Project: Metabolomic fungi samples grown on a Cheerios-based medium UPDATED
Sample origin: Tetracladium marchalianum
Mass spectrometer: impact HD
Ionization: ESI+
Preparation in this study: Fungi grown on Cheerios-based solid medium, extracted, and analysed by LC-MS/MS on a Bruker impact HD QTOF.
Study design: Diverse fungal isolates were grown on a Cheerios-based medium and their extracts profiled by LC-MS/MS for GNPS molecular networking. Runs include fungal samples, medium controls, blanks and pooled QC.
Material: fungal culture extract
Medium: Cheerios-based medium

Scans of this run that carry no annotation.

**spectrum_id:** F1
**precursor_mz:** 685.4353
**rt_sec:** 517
# mass/charge  Intensity
685.4356  100
$$$$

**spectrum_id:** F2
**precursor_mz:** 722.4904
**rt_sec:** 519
# mass/charge  Intensity
686.4371  20
685.4338  100
664.4565  2
663.4537  4
608.3938  4
607.3904  9
552.3318  4
551.3279  11
496.2675  3
495.2645  9
$$$$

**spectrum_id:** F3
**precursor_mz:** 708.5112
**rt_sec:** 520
# mass/charge  Intensity
664.4503  34
663.4495  54
608.3942  51
607.3925  100
552.3294  52
551.3284  72
496.2703  34
495.2631  77
439.2044  27
329.1546  29
255.1175  21
237.1088  18
209.0794  24
197.0748  19
195.0992  18
181.0797  19
137.0570  25
123.0413  18
$$$$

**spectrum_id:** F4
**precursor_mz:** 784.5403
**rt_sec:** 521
# mass/charge  Intensity
427.2349  13
425.2117  14
397.1822  8
385.1828  11
383.1693  8
369.1877  8
267.1199  18
255.1193  13
237.1067  12
223.0932  9
209.0769  8
207.0965  8
195.0967  11
181.0847  17
179.0656  8
137.0542  11
123.0405  20
122.0956  100
$$$$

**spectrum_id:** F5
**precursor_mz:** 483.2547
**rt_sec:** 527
# mass/charge  Intensity
481.2413  42
351.1776  35
295.1495  46
279.1216  40
277.1421  42
237.1116  53
235.1317  43
223.0930  53
209.0800  57
195.1003  53
193.0828  40
181.0830  61
179.0679  38
177.0890  41
163.0759  45
123.0408  100
122.0948  45
121.0620  38
$$$$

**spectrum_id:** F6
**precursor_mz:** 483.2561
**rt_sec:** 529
# mass/charge  Intensity
483.2549  69
481.2475  51
295.1564  68
293.1384  43
291.1548  39
255.1188  40
237.1111  65
235.1282  42
221.1171  41
209.0791  66
195.0973  51
193.0835  41
181.0842  53
179.0670  44
165.0515  37
137.0571  57
123.0414  100
122.0960  55
$$$$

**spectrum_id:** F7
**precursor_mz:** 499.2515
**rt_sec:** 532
# mass/charge  Intensity
499.2520  50
369.1907  26
295.1526  28
267.1175  40
255.1191  47
253.1037  43
251.1258  34
237.1081  58
235.1295  29
223.0923  48
195.0991  50
193.0829  39
181.0835  74
179.1041  41
179.0714  27
165.0526  31
137.0564  64
123.0413  100
$$$$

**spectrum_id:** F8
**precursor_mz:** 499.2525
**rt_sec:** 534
# mass/charge  Intensity
499.2531  30
369.1897  19
309.1703  21
295.1488  22
255.1195  32
253.1064  19
251.1246  22
237.1096  54
223.0938  20
209.0786  41
197.0782  31
195.0986  40
181.0825  65
179.1047  25
179.0690  31
137.0579  29
123.0412  100
121.0620  23
$$$$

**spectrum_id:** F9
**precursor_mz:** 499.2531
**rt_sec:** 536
# mass/charge  Intensity
497.2693  34
309.1690  31
295.1518  35
293.1356  32
255.1190  69
253.1060  37
251.1255  35
237.1086  43
235.1283  37
223.0950  35
209.0785  51
195.0977  44
181.0822  66
179.1027  41
179.0687  60
137.0564  41
123.0409  100
121.0625  41
$$$$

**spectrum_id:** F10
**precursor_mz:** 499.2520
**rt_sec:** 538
# mass/charge  Intensity
499.2549  28
295.1525  28
255.1214  39
253.1407  28
253.1059  52
251.1233  39
237.1130  71
223.0936  37
209.0783  38
197.0797  52
195.0987  38
193.0847  27
183.0625  33
181.0833  100
179.0675  30
137.0550  52
123.0410  90
121.0619  31
$$$$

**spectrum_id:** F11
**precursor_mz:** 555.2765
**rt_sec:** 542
# mass/charge  Intensity
553.2943  26
311.1427  25
295.1534  27
281.1384  24
255.1189  27
253.1044  27
239.1225  24
237.1091  49
235.1281  25
209.0762  33
197.0782  31
195.0974  47
193.0823  32
181.0829  57
179.0672  30
163.0741  23
137.0561  32
123.0408  100
$$$$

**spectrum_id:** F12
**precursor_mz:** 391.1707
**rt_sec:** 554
# mass/charge  Intensity
391.1710  12
389.3060  3
389.2710  3
389.2277  4
373.1602  15
333.1652  4
331.1811  3
330.1755  8
329.1690  20
327.1566  3
301.1747  19
277.1366  3
191.9967  10
190.9924  100
149.0238  4
147.0009  6
123.0830  3
62.9827  3
$$$$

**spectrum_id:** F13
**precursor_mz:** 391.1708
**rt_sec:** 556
# mass/charge  Intensity
391.1696  8
389.2351  6
389.2012  4
373.1616  6
333.2813  6
333.1985  4
333.1685  4
329.1707  18
319.1894  5
301.1739  15
277.1261  4
191.9973  5
190.9919  100
179.0655  4
163.0751  4
125.0177  4
123.0761  4
123.0426  5
$$$$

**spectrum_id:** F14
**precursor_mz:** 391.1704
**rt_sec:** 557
# mass/charge  Intensity
391.1756  10
389.3130  7
389.2788  9
389.2278  9
373.1552  14
335.1766  10
330.1707  8
329.1697  30
301.1736  20
291.1581  10
215.0217  7
205.0834  10
191.9925  11
191.0676  8
190.9916  100
132.9866  6
111.0788  7
107.0854  8
$$$$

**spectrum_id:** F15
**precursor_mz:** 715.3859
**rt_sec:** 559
# mass/charge  Intensity
399.2031  5
397.1899  6
395.1692  5
370.1928  20
369.1890  100
367.1749  12
351.1798  6
343.1765  4
327.1389  5
309.1269  4
295.1598  6
279.1914  7
267.1201  5
237.1077  6
209.0790  5
181.0825  6
137.0556  7
123.0407  7
$$$$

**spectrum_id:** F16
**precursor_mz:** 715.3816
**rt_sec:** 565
# mass/charge  Intensity
409.2133  4
397.1785  5
383.1636  4
370.1916  19
369.1887  100
367.1715  13
351.1836  5
341.1622  4
329.1555  7
325.1622  4
323.1828  7
255.1144  5
209.0797  11
197.0748  4
195.0974  4
137.0528  5
123.0409  11
97.0675  4
$$$$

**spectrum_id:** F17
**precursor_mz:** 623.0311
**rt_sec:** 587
# mass/charge  Intensity
623.0314  100
559.0221  6
558.0163  26
541.0092  12
540.0056  84
477.9880  24
475.9916  20
455.9865  15
415.9729  11
413.9786  11
393.9703  12
352.9386  5
351.9558  9
331.9545  10
289.9411  5
287.9449  6
248.9799  5
125.9916  6
$$$$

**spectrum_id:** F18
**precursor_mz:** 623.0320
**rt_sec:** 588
# mass/charge  Intensity
623.0327  100
558.0176  31
541.0095  15
540.0054  80
477.9870  36
475.9938  12
457.9868  5
455.9885  16
415.9713  8
413.9727  13
411.9817  5
393.9685  14
353.9536  7
351.9559  6
349.9633  5
333.9486  5
292.9221  4
289.9464  6
$$$$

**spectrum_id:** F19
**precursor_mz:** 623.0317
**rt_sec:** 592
# mass/charge  Intensity
623.0338  100
558.0165  25
541.0067  8
540.0052  81
477.9904  31
475.9902  13
455.9855  10
415.9755  7
413.9768  10
393.9689  16
353.9563  4
351.9540  8
333.9507  4
331.9579  5
309.9509  4
290.9272  4
289.9394  5
269.9417  4
$$$$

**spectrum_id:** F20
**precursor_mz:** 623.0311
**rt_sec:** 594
# mass/charge  Intensity
623.0322  97
559.0215  6
558.0206  35
541.0062  15
540.0053  100
478.9866  6
477.9872  35
475.9927  20
455.9885  19
415.9745  14
413.9754  16
393.9714  22
373.9685  6
353.9521  6
351.9552  15
331.9522  9
291.9395  9
289.9454  6
$$$$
